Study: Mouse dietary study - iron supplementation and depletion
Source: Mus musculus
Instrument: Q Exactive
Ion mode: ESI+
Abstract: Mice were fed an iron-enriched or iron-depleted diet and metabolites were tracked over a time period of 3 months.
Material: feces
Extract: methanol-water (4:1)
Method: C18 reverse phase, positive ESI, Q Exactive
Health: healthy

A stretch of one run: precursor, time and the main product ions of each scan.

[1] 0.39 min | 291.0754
# mz	Abundance
159.0281	100
175.0021	9
174.0390	3
175.0431	2

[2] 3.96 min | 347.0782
# mz	Abundance
249.1100	100
265.1049	18
247.0943	12
311.0575	4
231.0996	3
347.0788	2

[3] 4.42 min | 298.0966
# mz	Abundance
275.0805	100
229.0750	89
247.0856	35
257.0700	27
213.0801	18
231.0907	13
211.0640	9
293.0912	7
155.1266	5
183.1211	3
298.0959	3
154.1230	2

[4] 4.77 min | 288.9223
# mz	Abundance
90.9773	100
220.9348	35
229.0750	10
271.0866	4
247.0853	4
254.1386	2
272.1487	2

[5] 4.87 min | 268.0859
# mz	Abundance
245.0699	100
227.0593	47
263.0805	41
171.0331	8
209.0490	7
189.0436	4
90.9774	4
268.0854	2

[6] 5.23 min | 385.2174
# mz	Abundance
385.2184	100
220.1335	87
237.1599	60
149.0598	24
121.0651	14
288.2039	4
219.1506	2
317.1337	2
77.9093	2
137.0594	2
95.0857	2
93.0709	2
202.9436	2
267.0930	2
107.0496	2

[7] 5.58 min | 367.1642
# mz	Abundance
367.1633	100
270.1104	94
349.1975	7
252.0990	5
321.2194	3
173.0578	3
303.1964	2
331.1904	2
138.0529	2
270.1534	2
349.1620	2

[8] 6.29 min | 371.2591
# mz	Abundance
353.2478	100
371.2618	86
227.1795	67
335.2362	30
211.1495	28
81.0706	24
95.0862	19
197.1328	19
159.1168	18
133.1018	16
225.1641	16
105.0704	16
93.0706	16
145.1016	15
131.0857	15
119.0861	14
101.0602	13
109.1017	13
157.1018	12
239.1805	12
252.1880	12
143.0861	10
171.1168	10
185.1329	10
107.0862	10
111.0807	10
139.0760	10
199.1486	9
183.1171	9
270.1986	9
271.1707	8
149.0970	8
307.2428	8
335.1851	8
169.1004	7
219.1376	7

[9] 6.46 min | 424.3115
# mz	Abundance
85.0655	100
371.2585	99
353.2477	74
335.2374	15
389.2688	14
90.9773	11
220.9350	11
271.1705	7
370.2439	7
388.2549	6
317.2260	6
253.1590	6
288.9218	6
159.1167	4
209.1332	4
145.1014	4
211.1480	4
109.1015	4
352.2359	3
406.2676	3
199.1475	3
235.1492	3
93.0703	3
133.1014	3
197.1325	3
157.1019	3
95.0861	3
227.1435	3
81.0706	3
308.0355	2
257.1546	2
311.2007	2
254.1578	2
249.1642	2
183.1172	2
269.0661	2

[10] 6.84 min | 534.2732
# mz	Abundance
465.2531	100
447.2425	88
362.2331	67
429.2317	33
411.2214	18
344.2224	16
511.2590	8
488.2707	5
493.2478	5
393.2100	4
326.2114	3
483.2634	3
387.2205	2
417.2307	2

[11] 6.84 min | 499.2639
# mz	Abundance
453.2595	100
431.2774	42
90.9773	42
417.2368	3
435.2509	2

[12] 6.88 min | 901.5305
# mz	Abundance
465.2529	100
447.2414	93
855.5316	67
429.2320	41
411.2205	15
511.2619	9
873.5320	8
393.2093	8
483.2627	7
641.7628	5
705.3143	5
148.0848	5
147.8261	5
354.7261	4
140.0700	4
91.9147	4

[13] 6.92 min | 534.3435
# mz	Abundance
362.2329	100
465.2528	32
447.2424	26
344.2224	22
534.3420	19
429.2324	13
511.2570	7
326.2117	5
411.2203	5
493.2481	4
262.9231	4
393.2110	2
483.2642	2
194.9354	2

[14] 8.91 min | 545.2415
# mz	Abundance
499.2350	100
517.2452	40
481.2247	23
471.2385	13
453.2296	6
540.2627	3
463.2129	3
489.2546	2
328.8960	2
413.2351	2
222.8484	2

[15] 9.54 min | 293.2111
# mz	Abundance
293.2103	100
151.1119	73
275.2012	33
95.0499	30
95.0862	25
81.0709	19
223.1344	18
163.1128	15
177.1284	15
121.1019	14
123.0812	14
93.0709	13
109.1021	12
135.1171	11
107.0865	11
79.0551	10
119.0865	10
97.0656	9
83.0866	9
131.0869	9
90.9775	8
91.0553	7
159.1172	7
145.1021	7
85.0655	7
99.0814	6
149.1336	6
111.0815	6
149.0968	6
149.0245	6
105.0708	6
125.0968	5
133.1027	5
161.0969	5
117.0707	5
165.1280	5

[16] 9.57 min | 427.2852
# mz	Abundance
427.2804	100
149.0964	31
95.0861	20
109.1016	16
161.1325	14
135.1172	14
215.1796	14
81.0706	13
175.1484	12
149.1329	11
107.0862	10
121.1015	10
203.1799	10
133.1015	10
147.1173	9
201.1642	9
189.1641	9
243.2102	9
119.0861	9
189.1281	8
123.1175	8
163.1485	8
257.2255	7
93.0705	7
229.1951	6
409.3467	6
105.0704	6
159.1172	6
291.2314	5
217.1959	5
83.0862	5
173.1331	5
345.2786	4
145.1015	4
79.0551	4
187.1486	3

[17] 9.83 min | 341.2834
# mz	Abundance
323.2736	100
341.2829	65
95.0862	23
109.1020	22
81.0706	18
187.1485	17
213.1642	16
135.1171	14
159.1172	13
149.1328	13
175.1481	11
227.1793	11
85.0654	10
161.1322	10
147.1173	9
119.0860	9
201.1644	9
123.1174	9
241.1944	9
91.9221	8
173.1324	8
97.1017	8
215.1791	7
189.1651	7
267.2116	7
199.1485	7
91.0545	7
85.1019	7
145.1018	7
323.1689	6
83.8698	5

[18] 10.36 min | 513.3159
# mz	Abundance
341.3054	100
155.0107	12
95.0842	6
477.2985	6
98.9827	6
85.1001	4
109.0997	4
97.0998	3
81.0688	3
83.0845	2
123.1150	2

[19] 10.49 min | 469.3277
# mz	Abundance
469.3212	100
443.3501	99
425.3395	98
188.0710	10
205.0970	4
159.0921	4

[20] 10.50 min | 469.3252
# mz	Abundance
443.3501	100
469.3200	100
425.3394	95
188.0710	10
159.0919	3
205.0967	3

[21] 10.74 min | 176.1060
# mz	Abundance
135.0793	100
134.0715	47
176.1059	40
94.0531	16
82.0532	7
108.0686	5
93.0453	4
153.0898	4
95.0609	4
109.0401	2

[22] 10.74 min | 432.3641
# mz	Abundance
414.3497	100
151.0756	49
165.0913	22
191.1069	19
150.0678	16
164.0835	11
152.0835	5
400.2971	4
205.1226	3
189.0915	2
175.0757	2
177.0921	2
166.0946	2

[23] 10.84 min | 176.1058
# mz	Abundance
135.0793	100
134.0715	44
176.1059	43
94.0531	13
82.0532	8
108.0687	5
153.0898	4
95.0609	4
93.0453	4
109.0401	2

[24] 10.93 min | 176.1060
# mz	Abundance
135.0792	100
134.0715	47
176.1058	42
94.0531	15
82.0532	8
108.0686	5
95.0609	5
93.0453	5
153.0897	4
109.0400	2
161.0822	2

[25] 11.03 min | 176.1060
# mz	Abundance
135.0792	100
134.0715	46
176.1059	41
94.0531	15
82.0532	8
108.0687	5
93.0453	4
95.0609	4
153.0898	4
109.0401	2
136.0744	2

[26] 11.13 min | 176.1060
# mz	Abundance
135.0793	100
134.0715	45
176.1059	41
94.0531	15
82.0532	8
108.0687	5
93.0453	4
95.0609	4
153.0898	4
109.0400	2

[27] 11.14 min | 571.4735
# mz	Abundance
95.0862	100
81.0707	39
109.1019	37
121.1019	26
93.0706	24
131.0860	23
119.0864	22
107.0866	21
135.1178	19
123.1175	17
553.4611	16
161.1334	16
149.0967	16
133.1024	15
105.0707	15
475.3771	12
173.1333	12
145.1019	12
159.1172	12
83.0865	11
79.0551	11
187.1483	11
305.2482	11
97.1022	10
149.1328	10
175.1485	10
163.1485	10
163.1122	9
311.6939	9
137.1331	9
91.0555	9
147.1175	8
387.3275	8
539.4532	8
189.1644	8
391.3548	7

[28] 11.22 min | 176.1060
# mz	Abundance
135.0792	100
134.0715	46
176.1059	43
94.0531	15
82.0532	7
108.0686	5
153.0897	4
93.0453	4
95.0609	4
109.0400	2

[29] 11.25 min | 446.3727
# mz	Abundance
180.0783	100
181.0862	25
203.1069	24
179.0707	11
428.3639	9
446.3753	8
165.0912	8
153.0916	3

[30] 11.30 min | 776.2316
# mz	Abundance
355.0704	100
299.0623	85
285.0098	63
359.0285	59
91.0581	57
371.1016	32
223.0641	27
429.0896	25
167.0556	25
225.0438	23
149.0456	14
281.0512	12
445.1212	9
297.0828	8
268.9783	7
373.0810	7
342.9968	5
303.0213	5
239.0955	5
415.0329	5
227.0217	4
283.0303	4
341.0183	4
114.0741	3
344.9776	3
503.1055	3
91.9200	2
81.0706	2
279.2318	2
324.9846	2
392.3419	2
675.7043	2
97.1016	2

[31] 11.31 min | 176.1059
# mz	Abundance
135.0792	100
134.0715	47
176.1059	41
94.0531	15
82.0532	7
108.0686	5
93.0453	4
95.0609	4
153.0897	4
109.0400	2

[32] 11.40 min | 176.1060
# mz	Abundance
135.0792	100
176.1059	43
134.0715	43
94.0531	14
82.0532	7
153.0898	5
108.0687	4
93.0453	4
95.0609	4
109.0400	3

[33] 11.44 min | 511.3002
# mz	Abundance
443.3115	100
104.9929	56
470.3293	7
383.2903	5

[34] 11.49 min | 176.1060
# mz	Abundance
135.0793	100
134.0715	48
176.1059	40
94.0531	16
82.0532	7
108.0687	5
93.0453	4
95.0609	4
153.0898	4
109.0401	2

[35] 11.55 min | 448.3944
# mz	Abundance
430.3813	100
165.0913	95
164.0835	47
205.1228	16
90.9773	13
107.9674	10
158.9645	8
226.9524	6
136.0886	5
243.9428	3
448.4001	3
137.0969	2
121.0654	2

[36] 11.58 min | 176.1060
# mz	Abundance
135.0793	100
134.0715	46
176.1059	41
94.0531	14
82.0532	7
108.0687	5
93.0453	4
95.0609	4
153.0897	4
109.0401	3

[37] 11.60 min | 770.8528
# mz	Abundance
226.9517	100
158.9643	46
90.9773	33
362.9268	24
430.9129	10
294.9389	5
226.9750	3

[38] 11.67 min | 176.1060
# mz	Abundance
135.0793	100
134.0715	44
176.1059	41
94.0531	14
82.0532	6
108.0687	4
93.0453	4
153.0898	4
95.0609	3
109.0401	2

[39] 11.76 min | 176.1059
# mz	Abundance
135.0793	100
134.0715	44
176.1059	41
94.0531	14
82.0532	6
108.0687	4
153.0898	4
93.0453	4
95.0609	3
109.0401	3
136.0745	2

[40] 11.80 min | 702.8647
# mz	Abundance
226.9518	100
158.9643	54
90.9773	41
362.9269	18
294.9398	6
430.9133	5
